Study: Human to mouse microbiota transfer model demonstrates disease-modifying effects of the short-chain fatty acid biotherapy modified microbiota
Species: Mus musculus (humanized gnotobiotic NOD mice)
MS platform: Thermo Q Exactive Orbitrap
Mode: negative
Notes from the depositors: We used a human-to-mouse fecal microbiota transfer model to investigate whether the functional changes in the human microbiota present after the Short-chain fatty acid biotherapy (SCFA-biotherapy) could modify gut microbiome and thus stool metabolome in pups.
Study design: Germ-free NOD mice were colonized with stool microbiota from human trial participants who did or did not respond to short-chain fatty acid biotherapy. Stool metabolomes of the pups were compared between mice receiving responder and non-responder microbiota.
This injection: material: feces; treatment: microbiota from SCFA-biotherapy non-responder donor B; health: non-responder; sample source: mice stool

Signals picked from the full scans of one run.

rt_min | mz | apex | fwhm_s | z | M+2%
5.85 | 185.0647 | 2.4e5 | 14 | - | -
5.87 | 597.1447 | 3.1e5 | 50 | - | -
5.87 | 116.0715 | 3.0e5 | 119 | - | -
5.87 | 385.0922 | 2.4e5 | 12 | - | -
5.88 | 202.1083 | 3.1e5 | 47 | - | -
5.88 | 206.0459 | 2.9e5 | 36 | - | -
5.90 | 298.1299 | 3.4e5 | 16 | - | -
5.91 | 309.1457 | 2.5e5 | 21 | - | -
5.93 | 138.0558 | 3.4e5 | 43 | - | -
5.94 | 338.0695 | 3.6e5 | 19 | - | -
5.94 | 429.2014 | 3.6e5 | 16 | - | -
5.94 | 340.1394 | 3.0e5 | 38 | - | -
5.94 | 299.1276 | 2.9e5 | 35 | - | -
5.96 | 243.1238 | 1.6e6 | 54 | - | -
5.96 | 192.0668 | 4.5e5 | 69 | - | -
5.96 | 314.1238 | 2.8e5 | 15 | - | -
5.96 | 213.0877 | 2.4e5 | 56 | - | -
5.97 | 256.0817 | 5.6e5 | 87 | - | -
5.97 | 276.0875 | 3.5e5 | 48 | - | -
5.97 | 319.1298 | 3.3e5 | 43 | - | -
5.97 | 310.1287 | 3.0e5 | 46 | - | -
5.97 | 249.0419 | 2.7e5 | 29 | - | -
5.97 | 371.0970 | 2.6e5 | 48 | - | -
5.97 | 320.0778 | 2.5e5 | 33 | - | -
5.99 | 399.1915 | 8.8e5 | 28 | 1 | -
5.99 | 284.0774 | 2.5e5 | 6 | - | -
6.00 | 299.0559 | 7.4e5 | 70 | - | -
6.00 | 301.0563 | 6.0e5 | 27 | - | -
6.00 | 167.0199 | 3.2e5 | 19 | - | -
6.00 | 314.0671 | 3.0e5 | 10 | - | -
6.00 | 155.0712 | 2.7e5 | 13 | - | -
6.00 | 279.1349 | 2.7e5 | 34 | - | -
6.00 | 149.0605 | 2.7e5 | 43 | - | -
6.00 | 233.1028 | 2.4e5 | 35 | - | -
6.05 | 265.0916 | 1.0e6 | 58 | - | -
6.05 | 408.1293 | 2.6e5 | 49 | - | -
6.07 | 392.1348 | 2.9e5 | 38 | - | -
6.07 | 363.1082 | 2.8e5 | 23 | - | -
6.07 | 182.0821 | 2.4e5 | 35 | - | -
6.08 | 405.0488 | 1.2e6 | 23 | - | -
6.08 | 279.0991 | 2.8e5 | 29 | - | -
6.08 | 346.0934 | 2.6e5 | 32 | - | -
6.10 | 273.1705 | 2.8e5 | 11 | - | -
6.10 | 185.0646 | 2.8e5 | 25 | - | -
6.10 | 244.1280 | 2.5e5 | 46 | - | -
6.10 | 219.1235 | 2.5e5 | 54 | - | -
6.10 | 258.1442 | 2.5e5 | 16 | - | -
6.11 | 270.0487 | 1.0e6 | 30 | - | -
6.11 | 166.0543 | 9.4e5 | 143 | - | -
6.11 | 203.0923 | 2.7e5 | 37 | - | -
6.11 | 330.1156 | 2.5e5 | 10 | - | -
6.13 | 168.0664 | 3.0e5 | 47 | - | -
6.14 | 222.0768 | 4.9e5 | 60 | - | -
6.14 | 203.1285 | 3.8e5 | 10 | - | -
6.14 | 352.1393 | 2.6e5 | 21 | - | -
6.16 | 258.0838 | 3.9e5 | 15 | - | -
6.16 | 390.1189 | 3.5e5 | 11 | - | -
6.16 | 389.1239 | 2.9e5 | 17 | - | -
6.16 | 245.1027 | 2.4e5 | 23 | - | -
6.17 | 248.0925 | 1.8e6 | 6 | 1 | -
6.17 | 229.1554 | 7.1e5 | 7 | - | -
6.17 | 244.0281 | 6.9e5 | 6 | - | -
6.17 | 115.0762 | 6.4e5 | 7 | - | -
6.17 | 144.0452 | 5.4e5 | 20 | - | -
6.17 | 363.0716 | 2.9e5 | 44 | - | -
6.17 | 150.0558 | 2.9e5 | 48 | - | -
6.19 | 267.0508 | 1.4e6 | 83 | - | -
6.19 | 103.0399 | 7.1e5 | 34 | - | -
6.19 | 189.0765 | 6.8e5 | 35 | - | -
6.19 | 243.0511 | 6.5e5 | 20 | - | -
6.19 | 322.1280 | 5.4e5 | 13 | - | -
6.19 | 193.0504 | 5.0e5 | 28 | - | -
6.19 | 225.0403 | 4.2e5 | 46 | - | -
6.19 | 413.1081 | 3.7e5 | 67 | - | -
6.19 | 152.0351 | 3.2e5 | 33 | - | -
6.19 | 150.0195 | 2.8e5 | 17 | - | -
6.19 | 206.0819 | 2.5e5 | 15 | - | -
6.19 | 521.1283 | 2.5e5 | 19 | - | -
6.19 | 178.0507 | 2.5e5 | 15 | - | -
6.20 | 256.0647 | 1.7e6 | 6 | - | -
6.20 | 381.1916 | 6.5e5 | 12 | - | -
6.20 | 121.0581 | 4.2e5 | 54 | - | -
6.20 | 180.0664 | 4.1e5 | 73 | - | -
6.20 | 275.0769 | 3.7e5 | 47 | - | -
6.20 | 284.0773 | 3.4e5 | 18 | - | -
6.20 | 296.0857 | 2.9e5 | 10 | - | -
6.20 | 288.0862 | 2.8e5 | 20 | - | -
6.20 | 298.1414 | 2.7e5 | 7 | - | -
6.20 | 338.0891 | 2.5e5 | 35 | - | -
6.20 | 308.0768 | 2.4e5 | 36 | - | -
6.22 | 237.0402 | 1.9e6 | 23 | 1 | -
6.22 | 131.0711 | 1.2e6 | 6 | - | -
6.22 | 297.1457 | 7.7e5 | 7 | - | -
6.22 | 208.0612 | 7.3e5 | 13 | - | -
6.22 | 193.0169 | 6.1e5 | 17 | - | -
6.22 | 183.0658 | 5.4e5 | 31 | - | -
6.22 | 181.0503 | 4.8e5 | 101 | - | -
6.22 | 188.0925 | 4.0e5 | 58 | - | -
6.22 | 164.0351 | 3.0e5 | 62 | - | -
6.22 | 191.0562 | 2.9e5 | 28 | - | -
